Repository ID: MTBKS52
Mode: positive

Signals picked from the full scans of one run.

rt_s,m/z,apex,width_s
535,100.014,1.2e1,5
536,186.962,3.9e1,7
536,111.983,3.0e1,4
538,182.982,4.3e1,5
538,185.993,1.6e1,3
540,169.988,1.8e1,4
540,127.046,1.3e1,7
540,267.126,6.1e1,2
540,419.230,4.7e1,3
540,467.228,4.5e1,7
540,171.997,1.2e1,3
541,186.968,3.9e1,6
541,795.347,3.0e1,6
541,158.010,8.5e0,3
541,159.973,1.3e1,2
542,790.379,6.0e1,6
542,281.112,3.8e1,8
542,488.270,3.0e1,8
542,147.066,2.2e1,5
542,826.255,1.3e1,6
543,489.091,1.7e1,4
543,106.077,1.1e1,10
543,411.167,8.1e0,5
543,182.986,4.8e1,8
543,369.177,2.9e1,7
543,471.253,9.1e0,4
543,156.978,9.1e0,4
544,791.381,2.4e1,3
544,112.523,1.2e1,4
544,122.067,1.1e1,4
544,419.230,4.4e1,8
544,147.072,1.3e1,3
545,111.523,1.6e1,9
545,145.932,8.1e0,4
546,111.982,1.7e1,4
546,184.989,1.7e1,7
546,113.018,9.1e0,7
547,100.513,2.0e1,4
547,117.960,1.1e1,9
548,201.016,3.4e1,9
548,143.963,1.6e1,6
548,467.232,2.6e1,6
549,405.212,1.8e1,8
549,268.135,1.1e1,7
550,410.178,2.5e1,4
550,112.970,8.1e0,4
551,258.894,9.6e0,4
551,149.026,1.1e1,7
552,159.973,1.3e1,10
552,165.991,1.1e1,11
553,386.197,9.1e0,4
553,321.044,1.3e1,6
554,128.956,4.7e1,6
554,186.964,3.7e1,8
555,389.187,3.1e1,5
555,121.069,5.9e1,8
556,281.109,2.6e1,4
556,410.166,2.6e1,3
556,425.148,2.5e1,6
556,156.001,9.1e0,6
556,201.012,3.0e1,5
556,102.094,2.3e1,4
557,111.524,1.9e1,10
557,182.988,4.3e1,7
557,111.985,2.4e1,10
558,158.002,1.1e1,6
558,100.014,9.1e0,5
559,258.903,1.2e1,3
559,113.019,1.2e1,5
559,169.985,2.0e1,13
560,112.958,1.0e1,4
560,102.095,2.2e1,30
563,112.527,8.6e0,6
564,154.999,4.8e1,19
564,201.011,4.1e1,9
565,186.965,2.9e1,3
566,184.987,1.9e1,3
566,258.899,1.1e1,4
568,182.990,5.0e1,7
568,100.012,1.1e1,10
569,155.001,3.6e1,8
569,112.518,1.2e1,6
569,171.993,1.0e1,5
570,184.994,1.9e1,9
570,165.982,9.7e0,4
570,159.971,1.4e1,4
570,387.181,1.0e1,7
574,186.963,3.0e1,3
575,114.969,1.1e1,11
575,184.991,2.4e1,7
575,185.992,1.3e1,11
576,154.996,3.7e1,5
577,128.955,5.1e1,59
577,182.986,5.6e1,8
578,102.035,1.0e1,4
579,143.963,1.8e1,17
579,165.990,1.1e1,5
580,113.020,1.0e1,3
580,142.971,1.2e1,4
580,112.957,1.0e1,9
581,115.967,2.2e1,7
582,159.975,1.0e1,4
583,112.962,1.5e1,2
584,130.972,3.2e1,5
585,111.986,2.0e1,13
585,165.987,1.3e1,4
586,111.524,2.3e1,18
586,185.985,1.1e1,4
586,158.006,1.0e1,4
588,186.964,3.2e1,5
588,111.520,1.4e1,5
589,143.964,2.3e1,4
590,113.020,1.2e1,4
591,142.965,1.3e1,13
592,184.990,2.0e1,8
592,141.001,2.0e1,3
593,117.964,1.4e1,16
594,102.094,1.9e1,3
594,140.969,1.1e1,4
594,112.522,1.0e1,7
594,110.021,3.6e1,54
595,130.970,3.3e1,12
595,100.509,2.2e1,5
595,111.520,1.8e1,5
596,143.968,2.0e1,6
597,113.016,1.4e1,10
597,144.983,8.1e0,9
598,502.287,1.3e1,3
599,100.511,3.0e1,31
599,115.967,2.5e1,15
600,110.018,4.2e1,7
600,130.973,3.4e1,9
600,415.220,2.7e1,9
600,154.994,2.9e1,5
600,111.522,2.1e1,5
600,101.075,1.0e1,9
601,337.241,2.7e1,5
602,182.987,4.1e1,29
602,158.001,1.2e1,5
602,110.521,8.1e0,8
603,184.987,2.0e1,6
603,446.258,1.7e1,7
603,155.000,4.0e1,8
603,241.885,2.0e1,5
604,111.525,1.7e1,4
604,169.981,1.5e1,10
604,159.977,1.0e1,5
604,191.184,9.1e0,2
604,143.965,2.3e1,5
605,100.011,9.2e0,4
607,243.890,9.1e0,3
609,346.303,3.6e1,10
609,143.964,2.1e1,7
609,165.991,1.3e1,4
609,171.997,9.1e0,7
609,111.527,2.3e1,3
609,149.950,8.1e0,4
610,115.970,2.1e1,7
610,112.521,1.5e1,10
610,100.513,2.5e1,3
611,112.964,1.1e1,8
612,130.971,3.2e1,28
612,140.996,1.3e1,7
612,139.995,3.0e1,6
612,184.986,2.6e1,6
612,110.518,8.1e0,5
613,350.251,1.0e1,4
613,730.288,9.1e0,4
613,282.919,8.1e0,4
613,694.402,1.0e1,6
613,159.966,1.0e1,5
613,101.076,8.1e0,5
614,381.262,2.9e1,4
614,115.967,2.7e1,6
614,415.220,1.8e1,5
614,346.303,3.0e1,6
614,415.230,1.7e1,4
616,184.993,1.8e1,5
616,376.308,1.1e1,5
616,390.325,3.1e1,9
616,111.983,1.5e1,6
617,186.963,2.8e1,4
617,125.972,8.7e0,3
618,382.269,1.1e1,5
619,139.993,3.7e1,3
619,100.018,8.1e0,5
620,114.020,8.1e0,6
621,186.968,3.9e1,4
621,476.282,2.9e1,7
621,159.968,8.6e0,4
622,241.896,2.1e1,9
622,100.013,1.1e1,13
622,112.970,1.0e1,5
623,154.998,3.9e1,6
623,201.015,2.6e1,10
625,390.329,1.8e1,6
625,169.980,1.6e1,9
626,113.020,1.5e1,6
626,143.962,2.3e1,6
627,390.335,2.6e1,4
628,381.267,3.5e1,12
628,139.992,3.4e1,7
628,143.970,2.0e1,5
629,128.955,3.9e1,12
629,158.968,5.8e1,4
629,102.092,2.0e1,4
629,156.994,1.0e1,3
629,140.959,8.1e0,6
630,113.015,1.7e1,3
631,477.281,1.2e1,4
632,282.915,8.1e0,6
632,476.288,4.4e1,4
633,139.989,4.0e1,7
633,100.016,9.9e0,7
633,130.967,2.1e1,7
633,144.984,9.3e0,5
633,313.919,8.1e0,7
634,223.995,1.7e1,9
634,353.274,2.4e1,3
634,111.984,1.8e1,6
634,169.980,1.7e1,4
634,102.094,1.5e1,4
634,181.126,1.1e1,3
634,159.972,1.0e1,4
635,158.965,5.8e1,37
635,243.897,1.2e1,5
635,101.513,8.1e0,4
636,519.325,4.4e1,5
636,100.511,3.7e1,22
636,184.987,2.5e1,5
636,101.076,9.1e0,5
637,143.964,2.5e1,5
637,156.980,1.3e1,5
637,100.015,9.1e0,6
638,110.021,3.7e1,41
638,156.997,1.4e1,5
638,213.151,8.1e0,6
638,112.520,1.4e1,5
638,137.967,1.0e1,5
639,241.891,2.3e1,10
639,102.133,1.0e1,6
640,110.023,3.4e1,4
641,101.069,8.3e0,3
641,201.010,2.3e1,4
642,158.008,8.1e0,5
644,110.020,4.6e1,22
644,144.991,1.0e1,4
644,112.520,1.6e1,5
645,182.985,4.2e1,12
646,335.257,1.3e1,4
646,128.958,3.5e1,11
647,143.964,2.1e1,6
648,241.886,2.4e1,8
648,140.997,1.7e1,11
648,139.990,4.0e1,4
649,111.521,2.7e1,21
649,241.895,2.1e1,4
649,112.523,1.6e1,3
649,144.983,1.1e1,6
649,184.990,2.6e1,14
649,112.964,1.2e1,8
650,477.281,9.2e0,3
650,128.955,3.3e1,26
650,476.283,2.5e1,6
650,100.014,1.5e1,4
651,139.994,3.7e1,4
651,223.991,1.4e1,5
652,114.975,1.0e1,3
652,115.967,2.4e1,8
652,476.273,2.3e1,2
652,102.094,2.3e1,14
652,165.992,1.8e1,5
652,142.994,1.1e1,5
653,201.014,2.6e1,5
653,142.967,1.2e1,7
654,154.998,3.0e1,7
654,519.332,2.6e1,4
655,139.989,3.8e1,5
655,143.964,3.2e1,3
655,113.015,1.7e1,8
655,159.973,1.4e1,8
655,277.220,1.0e1,5
656,111.525,2.4e1,7
656,158.006,1.0e1,3
656,506.270,9.1e0,4
657,527.249,1.7e1,4
658,487.255,2.2e1,6
658,505.266,2.8e1,5
659,117.961,1.1e1,4
660,113.022,1.2e1,5
661,182.979,4.4e1,9
661,139.994,3.4e1,3
661,169.983,1.3e1,14
662,154.993,3.7e1,4
662,140.958,1.3e1,5
662,112.522,1.7e1,9
662,185.989,1.2e1,6
665,102.093,1.7e1,6
665,143.964,2.3e1,10
666,112.966,1.1e1,5
666,117.963,9.2e0,5
666,139.990,4.4e1,15
667,140.994,1.7e1,4
667,113.017,1.7e1,17
667,159.974,1.2e1,7
667,487.245,1.9e1,5
668,241.887,2.7e1,9
668,522.349,1.7e1,6
669,505.266,2.1e1,3
669,223.993,1.8e1,4
669,112.517,1.5e1,5
670,579.282,2.8e1,6
671,159.970,1.1e1,5
672,100.011,1.0e1,2
672,179.001,9.1e0,4
673,158.968,5.0e1,12
673,523.287,8.1e0,8
674,182.978,4.9e1,7
674,128.958,2.5e1,12
674,102.091,1.4e1,4
675,334.253,2.4e1,5
675,291.196,1.1e1,4
675,115.965,2.0e1,6
675,101.075,1.0e1,7
676,185.992,1.0e1,4
677,115.967,3.2e1,16
677,258.896,1.0e1,4
678,469.232,3.9e1,3
678,559.179,2.2e1,6
678,558.177,1.9e1,5
678,507.271,1.8e1,6
678,128.954,2.5e1,4
678,100.014,1.1e1,17
679,110.021,3.9e1,44
680,115.971,2.5e1,5
680,337.275,1.1e1,4
681,117.963,1.3e1,4
681,154.998,2.8e1,8
682,113.021,1.7e1,5
682,335.265,5.7e1,25
682,128.955,3.0e1,6
682,223.987,1.4e1,4
683,469.240,3.7e1,7
683,452.237,9.4e0,5
684,143.966,2.5e1,16
684,130.971,2.0e1,12
684,112.518,1.8e1,9
684,130.968,2.1e1,4
686,579.287,3.1e1,4
687,158.963,4.1e1,9
688,223.992,1.7e1,4
688,112.517,1.7e1,6
688,117.966,1.0e1,3
688,169.976,1.0e1,5
689,139.991,4.7e1,23
689,241.888,2.1e1,7
689,101.074,1.2e1,4
689,532.350,9.1e0,5
689,159.968,1.0e1,7
690,112.967,1.7e1,7
690,353.274,4.5e1,6
690,128.952,2.9e1,7
691,115.969,2.3e1,8
692,184.989,3.8e1,19
692,145.958,1.5e1,3
692,261.225,1.1e1,5
693,223.994,2.4e1,7
693,140.996,2.0e1,4
693,102.092,1.7e1,9
693,558.181,1.1e1,5
693,140.956,1.1e1,3
693,128.955,2.7e1,15
694,185.984,1.5e1,2
694,142.963,1.3e1,3
695,487.252,5.1e1,6
695,130.975,1.6e1,11
695,301.217,1.0e1,7
695,117.962,1.4e1,8
696,469.243,2.9e1,5
696,165.988,2.2e1,5
696,489.287,1.0e1,5
697,487.245,4.9e1,4
697,469.232,2.4e1,3
697,164.001,9.1e0,2
697,479.300,2.5e1,4
698,353.272,3.2e1,8
698,112.521,2.1e1,16
698,182.981,5.4e1,5
699,144.986,1.1e1,2
701,158.965,4.5e1,3
701,101.074,1.4e1,8
702,101.509,1.0e1,14
703,140.997,2.7e1,3
703,113.018,2.3e1,22
703,130.969,1.6e1,15
704,102.092,1.4e1,8
706,313.907,9.1e0,4
706,223.993,2.3e1,5
707,241.888,2.4e1,10
707,117.959,1.4e1,3
